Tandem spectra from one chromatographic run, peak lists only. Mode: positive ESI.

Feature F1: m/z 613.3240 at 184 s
mz & Relative \\
610.309 & 100 \\
491.240 & 64 \\
576.597 & 63 \\
478.735 & 62 \\
326.096 & 60 \\
507.227 & 58 \\
611.327 & 58 \\
399.048 & 57 \\
566.074 & 56 \\
570.168 & 55 \\
159.094 & 53 \\
371.721 & 53 \\
570.044 & 52 \\
181.065 & 51 \\
609.426 & 51 \\
318.187 & 50 \\
303.107 & 49 \\
593.577 & 49 \\
611.078 & 47 \\
134.965 & 45 \\
352.166 & 45 \\
471.032 & 44 \\
344.089 & 43 \\
367.173 & 43 \\
122.848 & 42 \\
598.163 & 42 \\
277.162 & 41 \\
403.166 & 41 \\

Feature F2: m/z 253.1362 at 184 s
mz & Relative \\
183.103 & 100 \\
197.029 & 100 \\
184.033 & 92 \\
181.180 & 86 \\
143.101 & 83 \\
136.120 & 77 \\
186.162 & 73 \\
219.215 & 69 \\
251.136 & 69 \\
199.169 & 66 \\
251.074 & 66 \\
163.146 & 62 \\
234.186 & 62 \\
123.042 & 59 \\
154.904 & 58 \\
107.084 & 55 \\
207.097 & 55 \\
235.137 & 55 \\
234.948 & 52 \\
251.162 & 52 \\
129.123 & 50 \\
195.139 & 50 \\
239.128 & 42 \\
155.901 & 39 \\

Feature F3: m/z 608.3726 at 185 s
mz & Relative \\
608.380 & 100 \\
591.352 & 74 \\
603.628 & 38 \\
606.668 & 33 \\
606.124 & 31 \\
86.095 & 30 \\
563.884 & 30 \\
503.107 & 28 \\
541.644 & 28 \\
186.165 & 27 \\
344.019 & 26 \\
524.622 & 26 \\
426.082 & 25 \\
133.086 & 25 \\
561.160 & 25 \\
589.293 & 25 \\
177.054 & 24 \\
346.045 & 24 \\
461.218 & 23 \\
605.262 & 23 \\
367.226 & 22 \\
444.694 & 22 \\
495.156 & 22 \\
495.701 & 22 \\
481.557 & 22 \\
606.810 & 21 \\
156.070 & 21 \\
286.134 & 21 \\

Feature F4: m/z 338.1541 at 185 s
mz & Relative \\
241.250 & 100 \\
307.235 & 97 \\
217.978 & 93 \\
92.045 & 90 \\
205.097 & 89 \\
319.178 & 87 \\
197.023 & 75 \\
293.105 & 75 \\
259.103 & 74 \\
173.088 & 71 \\
305.281 & 71 \\
277.215 & 64 \\
291.162 & 64 \\
321.166 & 64 \\
217.109 & 62 \\
297.152 & 62 \\
321.312 & 62 \\
293.040 & 59 \\
241.052 & 57 \\
251.111 & 56 \\
327.186 & 54 \\
267.269 & 52 \\
278.141 & 52 \\
284.191 & 51 \\
317.066 & 48 \\

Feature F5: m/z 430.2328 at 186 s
mz & Relative \\
216.125 & 100 \\
265.142 & 95 \\
246.194 & 49 \\
156.090 & 42 \\
359.125 & 42 \\
333.676 & 41 \\
428.178 & 41 \\
428.328 & 41 \\
146.095 & 39 \\
347.149 & 38 \\
100.051 & 38 \\
214.985 & 38 \\
159.065 & 36 \\
393.229 & 36 \\
412.248 & 35 \\
228.134 & 34 \\
298.210 & 34 \\
213.162 & 34 \\
413.202 & 34 \\
428.225 & 34 \\
241.065 & 33 \\
287.098 & 32 \\
316.174 & 32 \\
211.098 & 30 \\
241.163 & 30 \\
363.369 & 30 \\
395.173 & 30 \\
405.082 & 30 \\

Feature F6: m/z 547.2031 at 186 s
mz & Relative \\
473.281 & 100 \\
451.253 & 91 \\
531.634 & 86 \\
336.146 & 83 \\
145.063 & 80 \\
441.176 & 79 \\
545.287 & 74 \\
371.209 & 69 \\
467.247 & 67 \\
544.501 & 67 \\
311.235 & 64 \\
493.714 & 63 \\
227.101 & 59 \\
285.064 & 59 \\
326.060 & 59 \\
461.222 & 59 \\
339.229 & 57 \\
410.162 & 57 \\
464.554 & 57 \\
505.256 & 56 \\
509.498 & 56 \\
209.038 & 54 \\
326.085 & 54 \\
533.310 & 53 \\
465.670 & 51 \\
472.286 & 51 \\
475.071 & 51 \\
544.724 & 51 \\

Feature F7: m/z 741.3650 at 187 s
mz & Relative \\
462.176 & 100 \\
659.653 & 98 \\
630.192 & 95 \\
661.366 & 93 \\
327.146 & 88 \\
680.845 & 86 \\
716.772 & 85 \\
131.098 & 81 \\
292.141 & 81 \\
456.150 & 81 \\
433.294 & 80 \\
265.099 & 75 \\
282.125 & 75 \\
716.831 & 75 \\
493.263 & 73 \\
739.008 & 73 \\
511.625 & 69 \\
642.357 & 68 \\
298.100 & 66 \\
363.187 & 66 \\
237.131 & 64 \\
480.714 & 64 \\
484.830 & 64 \\
544.724 & 64 \\
666.392 & 64 \\
738.564 & 64 \\
312.075 & 63 \\
486.132 & 63 \\

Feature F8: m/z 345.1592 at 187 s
mz & Relative \\
137.062 & 100 \\
138.062 & 64 \\
122.038 & 54 \\
163.073 & 52 \\
163.003 & 50 \\
119.083 & 46 \\
289.121 & 46 \\
343.251 & 46 \\
263.104 & 44 \\
297.117 & 42 \\
123.042 & 39 \\
209.162 & 39 \\
235.064 & 38 \\
123.077 & 37 \\
342.150 & 37 \\
166.100 & 36 \\
171.106 & 36 \\
335.176 & 36 \\
131.050 & 35 \\
286.191 & 35 \\
295.139 & 34 \\
328.162 & 34 \\
343.067 & 34 \\
86.902 & 32 \\
269.019 & 32 \\
291.152 & 32 \\
151.081 & 32 \\
329.140 & 32 \\

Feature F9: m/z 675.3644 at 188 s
mz & Relative \\
675.372 & 100 \\
601.287 & 53 \\
501.764 & 46 \\
639.570 & 46 \\
543.312 & 43 \\
514.284 & 42 \\
125.064 & 40 \\
181.062 & 39 \\
565.690 & 39 \\
111.897 & 38 \\
307.112 & 36 \\
578.299 & 36 \\
175.089 & 35 \\
182.049 & 34 \\
570.496 & 34 \\
612.771 & 34 \\
195.120 & 33 \\
217.132 & 32 \\
415.260 & 32 \\
199.090 & 31 \\
673.253 & 31 \\
433.235 & 29 \\
327.247 & 28 \\
666.849 & 28 \\
566.832 & 28 \\
658.349 & 28 \\
525.265 & 27 \\
283.179 & 26 \\

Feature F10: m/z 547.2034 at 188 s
mz & Relative \\
285.129 & 100 \\
545.286 & 93 \\
544.240 & 62 \\
545.205 & 58 \\
542.969 & 51 \\
435.234 & 47 \\
543.790 & 46 \\
473.259 & 44 \\
544.565 & 44 \\
329.205 & 43 \\
386.184 & 42 \\
487.207 & 40 \\
414.729 & 39 \\
526.264 & 39 \\
409.702 & 37 \\
301.091 & 35 \\
329.248 & 34 \\
482.527 & 34 \\
268.161 & 33 \\
528.362 & 33 \\
482.776 & 31 \\
488.592 & 31 \\
523.223 & 31 \\
544.194 & 31 \\
294.295 & 31 \\
450.028 & 31 \\
286.154 & 30 \\
467.200 & 30 \\

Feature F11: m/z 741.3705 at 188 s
mz & Relative \\
675.310 & 100 \\
694.257 & 95 \\
473.679 & 88 \\
437.151 & 84 \\
587.270 & 84 \\
238.974 & 77 \\
481.111 & 77 \\
192.060 & 75 \\
263.133 & 75 \\
369.059 & 75 \\
374.220 & 75 \\
737.482 & 74 \\
537.095 & 72 \\
729.994 & 72 \\
401.150 & 68 \\
737.415 & 67 \\
739.316 & 67 \\
345.009 & 65 \\
385.183 & 65 \\
423.227 & 63 \\
487.207 & 63 \\
495.178 & 63 \\
565.241 & 61 \\
109.912 & 60 \\
129.066 & 60 \\
472.909 & 60 \\
737.963 & 60 \\
285.125 & 58 \\

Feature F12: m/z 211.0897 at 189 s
mz & Relative \\
211.092 & 100 \\
97.065 & 35 \\
105.073 & 33 \\
193.965 & 33 \\
130.038 & 32 \\
149.128 & 31 \\
125.095 & 30 \\
125.986 & 30 \\
209.139 & 29 \\
129.066 & 28 \\
191.145 & 28 \\
178.056 & 26 \\
201.050 & 26 \\
177.059 & 24 \\
180.923 & 20 \\
196.147 & 20 \\
145.096 & 19 \\
121.978 & 18 \\
209.096 & 18 \\
167.107 & 17 \\

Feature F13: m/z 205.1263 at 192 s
mz & Relative \\
205.130 & 100 \\
196.127 & 21 \\
145.067 & 17 \\
170.991 & 13 \\
173.060 & 12 \\
147.047 & 11 \\
178.118 & 11 \\
171.101 & 11 \\
190.065 & 10 \\
109.099 & 10 \\
203.126 & 10 \\
155.057 & 9 \\
171.023 & 9 \\
186.072 & 8 \\
139.103 & 8 \\
177.838 & 4 \\
186.107 & 3 \\
191.071 & 3 \\

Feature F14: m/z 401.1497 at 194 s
mz & Relative \\
383.150 & 100 \\
393.213 & 97 \\
254.053 & 92 \\
209.107 & 88 \\
205.091 & 87 \\
207.071 & 83 \\
263.071 & 83 \\
319.790 & 83 \\
221.136 & 82 \\
211.093 & 80 \\
230.110 & 77 \\
274.132 & 77 \\
371.192 & 77 \\
237.981 & 75 \\
248.133 & 75 \\
152.049 & 73 \\
251.076 & 73 \\
186.086 & 72 \\
196.133 & 72 \\
179.043 & 70 \\
254.145 & 70 \\
383.217 & 67 \\
341.174 & 65 \\
357.132 & 63 \\
217.097 & 60 \\
327.207 & 60 \\
336.847 & 60 \\
358.223 & 60 \\

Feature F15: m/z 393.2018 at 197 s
mz & Relative \\
393.206 & 100 \\
391.193 & 79 \\
208.095 & 60 \\
232.128 & 55 \\
252.121 & 51 \\
137.064 & 49 \\
166.087 & 46 \\
381.652 & 45 \\
115.051 & 44 \\
167.033 & 44 \\
107.086 & 43 \\
180.783 & 43 \\
205.134 & 43 \\
331.187 & 43 \\
103.055 & 40 \\
335.030 & 40 \\
349.176 & 40 \\
390.262 & 40 \\
210.982 & 38 \\
289.161 & 37 \\
329.176 & 37 \\
261.165 & 35 \\
182.207 & 34 \\
350.189 & 34 \\
167.071 & 33 \\
236.060 & 32 \\
266.127 & 32 \\
294.131 & 31 \\

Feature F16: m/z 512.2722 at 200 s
mz & Relative \\
512.279 & 100 \\
487.273 & 46 \\
288.070 & 43 \\
490.764 & 43 \\
407.714 & 42 \\
425.482 & 41 \\
111.050 & 40 \\
411.101 & 40 \\
361.111 & 36 \\
502.937 & 35 \\
195.109 & 35 \\
392.704 & 35 \\
177.112 & 34 \\
506.277 & 34 \\
429.503 & 33 \\
349.179 & 32 \\
500.187 & 31 \\
332.202 & 31 \\
446.228 & 31 \\
284.027 & 30 \\
437.234 & 30 \\
451.114 & 30 \\
461.214 & 30 \\
510.297 & 30 \\
323.180 & 28 \\
343.104 & 28 \\
509.259 & 28 \\
509.183 & 27 \\

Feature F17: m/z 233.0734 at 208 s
mz & Relative \\
233.074 & 100 \\
177.091 & 11 \\
231.165 & 11 \\
152.080 & 11 \\
231.107 & 10 \\
113.963 & 10 \\
169.019 & 10 \\
110.079 & 9 \\
151.066 & 9 \\
145.956 & 6 \\
157.101 & 5 \\
208.946 & 5 \\
95.071 & 1 \\

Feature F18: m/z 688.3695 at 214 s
mz & Relative \\
684.854 & 100 \\
685.852 & 80 \\
685.358 & 72 \\
349.188 & 72 \\
513.026 & 59 \\
686.380 & 59 \\
552.041 & 59 \\
677.400 & 48 \\
406.714 & 47 \\
384.215 & 46 \\
188.103 & 46 \\
391.201 & 44 \\
588.839 & 44 \\
655.351 & 42 \\
149.843 & 41 \\
685.298 & 41 \\
644.367 & 41 \\
545.253 & 40 \\
613.836 & 40 \\
633.173 & 40 \\
556.333 & 39 \\
133.085 & 37 \\
235.101 & 37 \\
351.177 & 37 \\
360.174 & 37 \\
595.323 & 37 \\
600.336 & 37 \\
636.352 & 37 \\

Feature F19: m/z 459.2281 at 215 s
mz & Relative \\
349.177 & 100 \\
261.135 & 95 \\
449.711 & 80 \\
314.163 & 71 \\
440.152 & 64 \\
194.012 & 61 \\
412.208 & 61 \\
456.783 & 61 \\
452.238 & 59 \\
457.264 & 59 \\
231.087 & 58 \\
344.347 & 56 \\
160.130 & 55 \\
183.982 & 55 \\
217.111 & 54 \\
305.173 & 53 \\
375.210 & 53 \\
342.087 & 52 \\
393.201 & 49 \\
358.152 & 48 \\
269.133 & 47 \\
298.702 & 47 \\
378.304 & 47 \\
239.085 & 46 \\
283.182 & 46 \\
284.181 & 46 \\
338.185 & 45 \\
292.165 & 44 \\

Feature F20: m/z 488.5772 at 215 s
mz & Relative \\
486.585 & 100 \\
486.913 & 81 \\
437.242 & 60 \\
473.940 & 51 \\
349.180 & 44 \\
479.301 & 40 \\
337.179 & 39 \\
217.123 & 38 \\
120.075 & 36 \\
481.266 & 35 \\
188.857 & 34 \\
463.083 & 34 \\
425.728 & 34 \\
486.321 & 33 \\
402.223 & 32 \\
451.896 & 32 \\
393.205 & 31 \\
438.236 & 31 \\
423.141 & 31 \\
181.046 & 29 \\
354.913 & 28 \\
450.235 & 28 \\
469.185 & 28 \\

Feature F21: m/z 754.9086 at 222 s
mz & Relative \\
406.225 & 100 \\
751.881 & 73 \\
753.147 & 70 \\
365.185 & 69 \\
743.912 & 69 \\
228.128 & 66 \\
752.486 & 66 \\
751.411 & 64 \\
337.205 & 62 \\
436.456 & 60 \\
751.810 & 60 \\
242.299 & 59 \\
433.235 & 58 \\
451.177 & 56 \\
654.362 & 56 \\
655.676 & 56 \\
246.246 & 55 \\
316.053 & 55 \\
337.143 & 55 \\
378.111 & 55 \\
389.093 & 55 \\
470.302 & 55 \\
751.951 & 55 \\
707.308 & 53 \\
219.101 & 52 \\
356.113 & 52 \\
580.192 & 52 \\
639.313 & 52 \\

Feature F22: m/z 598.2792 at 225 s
mz & Relative \\
576.635 & 100 \\
307.177 & 71 \\
362.789 & 61 \\
140.110 & 52 \\
568.682 & 51 \\
595.577 & 50 \\
206.065 & 49 \\
326.125 & 49 \\
120.838 & 48 \\
296.111 & 48 \\
563.048 & 48 \\
184.077 & 47 \\
578.320 & 47 \\
334.237 & 46 \\
576.975 & 43 \\
593.097 & 43 \\
327.172 & 43 \\
391.133 & 42 \\
345.179 & 41 \\
185.072 & 40 \\
595.009 & 40 \\
205.083 & 39 \\
261.055 & 39 \\
489.174 & 38 \\
562.283 & 38 \\
301.153 & 37 \\
521.609 & 37 \\
415.216 & 37 \\

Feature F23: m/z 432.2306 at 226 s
mz & Relative \\
293.213 & 100 \\
432.235 & 47 \\
290.181 & 41 \\
144.074 & 39 \\
207.060 & 39 \\
362.182 & 39 \\
349.183 & 38 \\
392.964 & 37 \\
166.095 & 36 \\
294.218 & 36 \\
429.158 & 34 \\
330.343 & 34 \\
373.219 & 34 \\
298.193 & 33 \\
109.099 & 32 \\
361.185 & 32 \\
388.130 & 31 \\
228.107 & 30 \\
413.219 & 30 \\
418.201 & 30 \\
425.202 & 30 \\
97.951 & 29 \\
131.045 & 29 \\
314.153 & 29 \\
351.172 & 28 \\
361.084 & 28 \\
391.277 & 28 \\
153.086 & 27 \\

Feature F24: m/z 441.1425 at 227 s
mz & Relative \\
261.135 & 100 \\
421.150 & 89 \\
438.713 & 88 \\
217.097 & 85 \\
429.655 & 85 \\
423.272 & 83 \\
233.118 & 80 \\
163.100 & 78 \\
438.256 & 77 \\
165.004 & 75 \\
390.098 & 74 \\
255.130 & 72 \\
439.234 & 71 \\
267.112 & 69 \\
380.235 & 69 \\
199.068 & 65 \\
275.136 & 65 \\
359.208 & 65 \\
123.051 & 63 \\
293.152 & 63 \\
415.260 & 63 \\
217.978 & 60 \\
266.134 & 60 \\
326.161 & 60 \\
381.210 & 60 \\
219.007 & 58 \\
388.233 & 58 \\
408.293 & 58 \\

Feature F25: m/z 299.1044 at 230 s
mz & Relative \\
297.168 & 100 \\
238.224 & 59 \\
212.990 & 56 \\
258.258 & 52 \\
118.889 & 50 \\
191.104 & 48 \\
271.261 & 47 \\
107.047 & 44 \\
169.133 & 44 \\
297.233 & 44 \\
282.137 & 43 \\
257.267 & 42 \\
155.062 & 41 \\
239.219 & 41 \\
119.150 & 40 \\
153.071 & 40 \\
244.220 & 40 \\
215.031 & 38 \\
258.059 & 38 \\
229.078 & 37 \\
281.229 & 37 \\
193.120 & 35 \\
248.205 & 35 \\
220.825 & 34 \\
239.225 & 34 \\
283.262 & 33 \\
237.143 & 32 \\
283.182 & 32 \\

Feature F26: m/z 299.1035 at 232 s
mz & Relative \\
257.249 & 100 \\
138.105 & 70 \\
275.125 & 68 \\
297.232 & 66 \\
168.929 & 59 \\
219.025 & 58 \\
224.058 & 58 \\
272.109 & 56 \\
103.079 & 50 \\
131.111 & 49 \\
243.093 & 49 \\
297.155 & 49 \\
181.124 & 48 \\
239.158 & 48 \\
255.101 & 48 \\
275.252 & 48 \\
258.247 & 47 \\
133.079 & 46 \\
236.109 & 46 \\
239.239 & 46 \\
111.039 & 44 \\
211.049 & 44 \\
259.805 & 44 \\
268.128 & 44 \\
157.114 & 43 \\
261.193 & 43 \\
198.956 & 42 \\
206.042 & 41 \\

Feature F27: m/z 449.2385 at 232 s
mz & Relative \\
173.130 & 100 \\
245.150 & 97 \\
411.230 & 88 \\
291.104 & 85 \\
429.247 & 81 \\
174.124 & 80 \\
153.047 & 76 \\
447.309 & 76 \\
265.106 & 75 \\
433.252 & 75 \\
227.129 & 68 \\
433.227 & 68 \\
433.786 & 68 \\
123.075 & 66 \\
311.238 & 66 \\
155.110 & 64 \\
287.144 & 64 \\
424.014 & 64 \\
299.187 & 63 \\
345.197 & 61 \\
393.256 & 58 \\
149.096 & 56 \\
203.135 & 56 \\
383.416 & 56 \\
446.240 & 56 \\
156.098 & 54 \\
169.144 & 54 \\
427.155 & 54 \\

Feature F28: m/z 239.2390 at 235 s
mz & Relative \\
237.107 & 100 \\
237.144 & 25 \\
144.000 & 23 \\
97.098 & 22 \\
151.108 & 22 \\
139.087 & 20 \\
223.201 & 17 \\
223.135 & 15 \\
109.102 & 14 \\
138.984 & 13 \\
219.202 & 13 \\
153.096 & 12 \\
115.978 & 11 \\

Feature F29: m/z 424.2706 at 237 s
mz & Relative \\
424.274 & 100 \\
113.060 & 41 \\
118.073 & 39 \\
322.197 & 38 \\
275.122 & 35 \\
105.069 & 34 \\
243.146 & 33 \\
110.073 & 31 \\
288.911 & 31 \\
300.859 & 30 \\
299.187 & 29 \\
313.204 & 28 \\
127.075 & 28 \\
149.132 & 28 \\
267.161 & 28 \\
422.163 & 28 \\
268.112 & 26 \\
304.200 & 26 \\
279.117 & 25 \\
217.158 & 24 \\
421.276 & 24 \\
264.131 & 24 \\
374.231 & 24 \\
381.174 & 24 \\
399.195 & 22 \\
421.235 & 22 \\
403.286 & 22 \\
265.103 & 21 \\

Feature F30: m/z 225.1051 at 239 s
mz & Relative \\
225.109 & 100 \\
223.094 & 25 \\
223.204 & 24 \\
193.085 & 22 \\
142.896 & 17 \\
189.095 & 17 \\
104.867 & 16 \\
209.185 & 15 \\
125.057 & 14 \\
223.135 & 14 \\
122.969 & 14 \\
185.031 & 13 \\
209.156 & 13 \\
191.184 & 12 \\
209.006 & 12 \\

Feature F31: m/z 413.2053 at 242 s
mz & Relative \\
155.951 & 100 \\
292.087 & 95 \\
203.184 & 85 \\
379.293 & 82 \\
287.206 & 81 \\
169.077 & 76 \\
207.101 & 74 \\
269.133 & 66 \\
289.809 & 66 \\
411.200 & 65 \\
376.256 & 61 \\
191.088 & 60 \\
339.219 & 58 \\
394.276 & 58 \\
411.247 & 58 \\
393.190 & 56 \\
348.267 & 55 \\
399.204 & 55 \\
395.209 & 53 \\
390.731 & 52 \\
213.066 & 50 \\
368.120 & 50 \\
252.188 & 44 \\
324.370 & 44 \\
411.304 & 42 \\
341.249 & 40 \\
393.222 & 34 \\
399.252 & 32 \\

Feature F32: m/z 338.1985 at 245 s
mz & Relative \\
149.025 & 100 \\
265.128 & 84 \\
294.967 & 82 \\
247.137 & 80 \\
321.169 & 75 \\
215.104 & 73 \\
225.093 & 73 \\
299.115 & 69 \\
336.174 & 69 \\
262.897 & 67 \\
322.225 & 67 \\
336.248 & 64 \\
336.201 & 62 \\
224.204 & 58 \\
268.986 & 56 \\
273.147 & 56 \\
323.194 & 55 \\
169.084 & 53 \\
146.071 & 38 \\
334.677 & 25 \\
268.144 & 11 \\

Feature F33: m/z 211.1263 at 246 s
mz & Relative \\
211.128 & 100 \\
209.094 & 56 \\
156.100 & 50 \\
196.147 & 48 \\
195.103 & 46 \\
91.047 & 46 \\
202.101 & 44 \\
154.102 & 42 \\
137.089 & 37 \\
127.998 & 35 \\
193.156 & 34 \\
99.041 & 32 \\
179.144 & 32 \\
127.070 & 31 \\
150.140 & 30 \\
209.124 & 30 \\
148.033 & 29 \\
208.994 & 22 \\
177.053 & 20 \\

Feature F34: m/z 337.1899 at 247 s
mz & Relative \\
262.142 & 100 \\
177.053 & 96 \\
320.160 & 89 \\
183.027 & 79 \\
253.146 & 79 \\
254.100 & 75 \\
282.723 & 75 \\
159.111 & 73 \\
234.182 & 73 \\
321.193 & 73 \\
335.177 & 64 \\
217.161 & 61 \\
240.138 & 55 \\
321.165 & 54 \\
183.103 & 52 \\
137.089 & 50 \\
268.936 & 50 \\
280.248 & 50 \\
183.793 & 45 \\
334.308 & 39 \\
335.210 & 37 \\
317.168 & 20 \\

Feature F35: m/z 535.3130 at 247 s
mz & Relative \\
533.330 & 100 \\
532.294 & 85 \\
533.258 & 77 \\
382.204 & 74 \\
403.185 & 72 \\
221.124 & 69 \\
371.091 & 69 \\
493.217 & 69 \\
512.173 & 69 \\
519.280 & 69 \\
127.007 & 67 \\
339.192 & 67 \\
231.137 & 64 \\
520.308 & 64 \\
384.718 & 62 \\
392.210 & 62 \\
501.268 & 62 \\
111.958 & 61 \\
121.082 & 61 \\
163.077 & 59 \\
261.099 & 59 \\
337.179 & 59 \\
175.149 & 57 \\
352.180 & 57 \\
321.172 & 56 \\
463.661 & 56 \\
397.224 & 54 \\
353.140 & 52 \\

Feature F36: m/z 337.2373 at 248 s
mz & Relative \\
262.919 & 100 \\
195.103 & 82 \\
187.097 & 81 \\
165.101 & 78 \\
335.198 & 77 \\
190.010 & 74 \\
197.884 & 74 \\
295.200 & 72 \\
181.062 & 69 \\
253.165 & 69 \\
293.059 & 63 \\
328.143 & 63 \\
305.026 & 62 \\
212.206 & 60 \\
145.060 & 59 \\
335.181 & 59 \\
301.145 & 57 \\
280.242 & 50 \\
156.045 & 49 \\
297.097 & 47 \\
279.230 & 46 \\
334.862 & 46 \\
235.121 & 26 \\
278.047 & 24 \\
303.332 & 24 \\

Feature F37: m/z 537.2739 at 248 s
mz & Relative \\
535.322 & 100 \\
225.164 & 42 \\
138.000 & 35 \\
287.090 & 34 \\
519.287 & 29 \\
275.993 & 29 \\
367.237 & 29 \\
535.218 & 29 \\
129.983 & 28 \\
159.081 & 28 \\
297.282 & 27 \\
149.052 & 26 \\
196.085 & 26 \\
145.108 & 26 \\
345.807 & 26 \\
461.298 & 26 \\
491.296 & 26 \\
375.070 & 25 \\
401.053 & 23 \\
427.166 & 23 \\
160.992 & 22 \\
315.130 & 21 \\
408.208 & 21 \\
263.071 & 21 \\
327.109 & 21 \\
401.237 & 21 \\
522.312 & 21 \\
325.072 & 20 \\

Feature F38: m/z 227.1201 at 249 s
mz & Relative \\
227.124 & 100 \\
117.074 & 15 \\
163.153 & 12 \\
214.107 & 11 \\
135.100 & 11 \\
209.152 & 11 \\
225.009 & 11 \\
151.149 & 10 \\
225.105 & 10 \\
123.079 & 8 \\
132.066 & 8 \\
206.946 & 8 \\
209.125 & 8 \\
191.063 & 7 \\
100.994 & 7 \\
207.158 & 6 \\
191.181 & 6 \\
196.792 & 4 \\

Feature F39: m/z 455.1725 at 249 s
mz & Relative \\
439.251 & 100 \\
453.200 & 95 \\
283.896 & 78 \\
223.138 & 72 \\
133.076 & 70 \\
368.131 & 66 \\
292.165 & 61 \\
299.174 & 61 \\
227.134 & 56 \\
297.184 & 56 \\
452.273 & 56 \\
452.307 & 56 \\
453.292 & 56 \\
239.818 & 52 \\
268.151 & 50 \\
408.217 & 48 \\
453.264 & 48 \\
361.183 & 47 \\
198.928 & 45 \\
140.056 & 44 \\
351.714 & 44 \\
444.741 & 44 \\
217.135 & 41 \\
265.087 & 41 \\
336.183 & 39 \\
241.971 & 38 \\
440.280 & 38 \\
354.384 & 27 \\

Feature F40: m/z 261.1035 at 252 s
mz & Relative \\
197.116 & 100 \\
198.190 & 90 \\
200.204 & 90 \\
218.110 & 87 \\
259.196 & 87 \\
203.036 & 85 \\
204.263 & 85 \\
212.186 & 85 \\
141.026 & 77 \\
97.993 & 75 \\
217.963 & 63 \\
253.067 & 62 \\
259.161 & 56 \\
231.762 & 42 \\
106.930 & 17 \\

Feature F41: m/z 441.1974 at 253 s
mz & Relative \\
271.083 & 100 \\
439.213 & 93 \\
207.103 & 90 \\
171.109 & 88 \\
240.166 & 78 \\
397.237 & 76 \\
307.985 & 69 \\
438.250 & 68 \\
185.134 & 66 \\
199.099 & 64 \\
261.122 & 61 \\
395.229 & 58 \\
377.198 & 56 \\
139.073 & 54 \\
437.088 & 53 \\
215.148 & 49 \\
295.217 & 47 \\
362.978 & 47 \\
437.205 & 46 \\
426.308 & 39 \\
283.263 & 34 \\
322.097 & 31 \\
400.895 & 29 \\
398.833 & 17 \\
162.023 & 8 \\

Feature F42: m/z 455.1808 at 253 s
mz & Relative \\
455.187 & 100 \\
453.212 & 30 \\
123.044 & 16 \\
231.054 & 15 \\
426.086 & 13 \\
347.264 & 13 \\
253.118 & 12 \\
431.121 & 12 \\
281.182 & 12 \\
335.176 & 11 \\
390.994 & 11 \\
452.265 & 11 \\
349.240 & 10 \\
422.515 & 10 \\
194.115 & 10 \\
364.204 & 9 \\
292.158 & 9 \\
440.240 & 9 \\
102.904 & 9 \\
173.075 & 9 \\
227.059 & 9 \\
279.151 & 9 \\
410.178 & 9 \\
323.087 & 8 \\
415.240 & 8 \\
208.110 & 8 \\
385.204 & 8 \\
271.171 & 7 \\

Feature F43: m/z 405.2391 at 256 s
mz & Relative \\
387.237 & 100 \\
217.141 & 64 \\
218.148 & 42 \\
171.103 & 33 \\
369.229 & 32 \\
245.140 & 32 \\
227.129 & 29 \\
388.243 & 24 \\
405.239 & 23 \\
120.991 & 22 \\
403.205 & 18 \\
222.217 & 18 \\
149.064 & 17 \\
183.019 & 16 \\
187.999 & 16 \\
224.043 & 15 \\
388.173 & 14 \\
130.062 & 14 \\
182.119 & 14 \\
187.056 & 14 \\
295.091 & 14 \\
316.956 & 14 \\
367.232 & 14 \\
385.195 & 14 \\
385.235 & 14 \\
219.140 & 13 \\
267.163 & 13 \\
313.197 & 13 \\

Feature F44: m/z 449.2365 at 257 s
mz & Relative \\
349.191 & 100 \\
268.089 & 87 \\
81.018 & 85 \\
413.279 & 79 \\
292.066 & 77 \\
334.171 & 77 \\
139.042 & 72 \\
401.461 & 72 \\
430.241 & 69 \\
447.283 & 66 \\
163.069 & 59 \\
235.143 & 59 \\
369.227 & 59 \\
447.232 & 59 \\
235.097 & 57 \\
357.926 & 57 \\
390.172 & 57 \\
393.268 & 57 \\
429.234 & 57 \\
351.210 & 56 \\
446.345 & 56 \\
433.202 & 54 \\
411.258 & 52 \\
447.014 & 52 \\
433.249 & 51 \\
211.995 & 49 \\
245.157 & 48 \\
391.293 & 46 \\

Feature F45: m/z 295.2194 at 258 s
mz & Relative \\
257.250 & 100 \\
179.171 & 71 \\
277.208 & 61 \\
95.021 & 60 \\
139.078 & 60 \\
278.224 & 60 \\
171.106 & 59 \\
153.118 & 58 \\
259.202 & 54 \\
255.120 & 51 \\
227.071 & 50 \\
135.167 & 48 \\
293.174 & 45 \\
109.095 & 43 \\
151.110 & 43 \\
179.141 & 41 \\
293.208 & 40 \\
157.119 & 38 \\
163.115 & 33 \\
257.101 & 33 \\
125.092 & 30 \\
193.120 & 30 \\
143.924 & 29 \\

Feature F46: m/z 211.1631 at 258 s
mz & Relative \\
211.164 & 100 \\
195.137 & 90 \\
147.127 & 76 \\
195.114 & 60 \\
97.014 & 57 \\
191.148 & 51 \\
149.125 & 43 \\
209.107 & 42 \\
154.087 & 28 \\
209.159 & 26 \\

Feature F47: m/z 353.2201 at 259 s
mz & Relative \\
351.209 & 100 \\
337.256 & 47 \\
283.828 & 41 \\
241.077 & 37 \\
123.079 & 36 \\
243.161 & 36 \\
182.113 & 34 \\
319.196 & 33 \\
332.238 & 33 \\
283.162 & 32 \\
335.063 & 32 \\
331.223 & 31 \\
205.123 & 29 \\
169.117 & 29 \\
313.334 & 29 \\
181.126 & 28 \\
209.116 & 28 \\
315.123 & 28 \\
214.894 & 27 \\
328.165 & 27 \\
78.055 & 25 \\
120.077 & 25 \\
261.028 & 25 \\
286.753 & 25 \\
245.722 & 24 \\
194.117 & 23 \\
316.195 & 23 \\
157.099 & 23 \\

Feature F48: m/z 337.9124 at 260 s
mz & Relative \\
143.106 & 100 \\
245.800 & 100 \\
144.122 & 91 \\
157.104 & 89 \\
335.183 & 87 \\
294.141 & 81 \\
165.096 & 74 \\
195.178 & 74 \\
220.166 & 74 \\
259.170 & 74 \\
335.099 & 74 \\
293.138 & 67 \\
295.183 & 63 \\
299.128 & 59 \\
278.216 & 57 \\
336.226 & 57 \\
140.065 & 56 \\
190.241 & 56 \\
221.852 & 52 \\
336.277 & 52 \\
304.995 & 43 \\
336.185 & 43 \\
281.169 & 30 \\

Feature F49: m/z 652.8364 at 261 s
mz & Relative \\
337.921 & 100 \\
337.106 & 71 \\
459.176 & 55 \\
650.721 & 52 \\
585.370 & 49 \\
367.012 & 46 \\
339.917 & 44 \\
342.090 & 43 \\
289.161 & 42 \\
310.873 & 42 \\
381.232 & 42 \\
336.934 & 41 \\
220.095 & 40 \\
267.161 & 38 \\
421.218 & 38 \\
549.686 & 38 \\
367.214 & 37 \\
337.153 & 36 \\
350.091 & 36 \\
379.191 & 36 \\
255.104 & 35 \\
335.194 & 34 \\
338.921 & 34 \\
578.337 & 34 \\
651.319 & 34 \\
281.062 & 33 \\
188.086 & 32 \\
303.121 & 32 \\

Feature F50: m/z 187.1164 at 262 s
mz & Relative \\
187.120 & 100 \\
128.969 & 23 \\
124.004 & 19 \\
162.011 & 19 \\
185.116 & 19 \\
115.999 & 18 \\
121.100 & 18 \\
184.982 & 16 \\
161.113 & 16 \\
140.955 & 16 \\
166.077 & 16 \\
146.028 & 15 \\
143.993 & 14 \\
97.098 & 14 \\
141.082 & 13 \\
118.064 & 13 \\
121.857 & 13 \\
149.096 & 12 \\
145.100 & 12 \\
143.080 & 11 \\
163.123 & 11 \\
182.172 & 11 \\
156.083 & 11 \\
141.881 & 5 \\
182.191 & 4 \\

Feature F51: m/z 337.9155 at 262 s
mz & Relative \\
337.917 & 100 \\
335.220 & 52 \\
271.167 & 48 \\
182.842 & 41 \\
328.707 & 41 \\
335.136 & 40 \\
139.101 & 39 \\
249.147 & 39 \\
241.135 & 38 \\
335.263 & 38 \\
154.050 & 34 \\
291.104 & 34 \\
187.119 & 31 \\
209.116 & 30 \\
295.176 & 29 \\
312.943 & 28 \\
318.176 & 28 \\
321.140 & 28 \\
315.219 & 26 \\
335.187 & 26 \\
151.132 & 25 \\
208.104 & 16 \\
321.165 & 14 \\
336.251 & 9 \\

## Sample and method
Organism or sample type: Homo sapiens
Instrument: maXis
Preparation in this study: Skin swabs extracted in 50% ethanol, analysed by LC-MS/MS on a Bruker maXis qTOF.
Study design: Skin swab samples were collected from 17 facial spots of one volunteer every day for 10 days to map the skin surface chemistry over time. Beauty products used by the subject were also analysed to relate skin molecules to product exposure.
Time: day 4
Material: facial skin swab
Data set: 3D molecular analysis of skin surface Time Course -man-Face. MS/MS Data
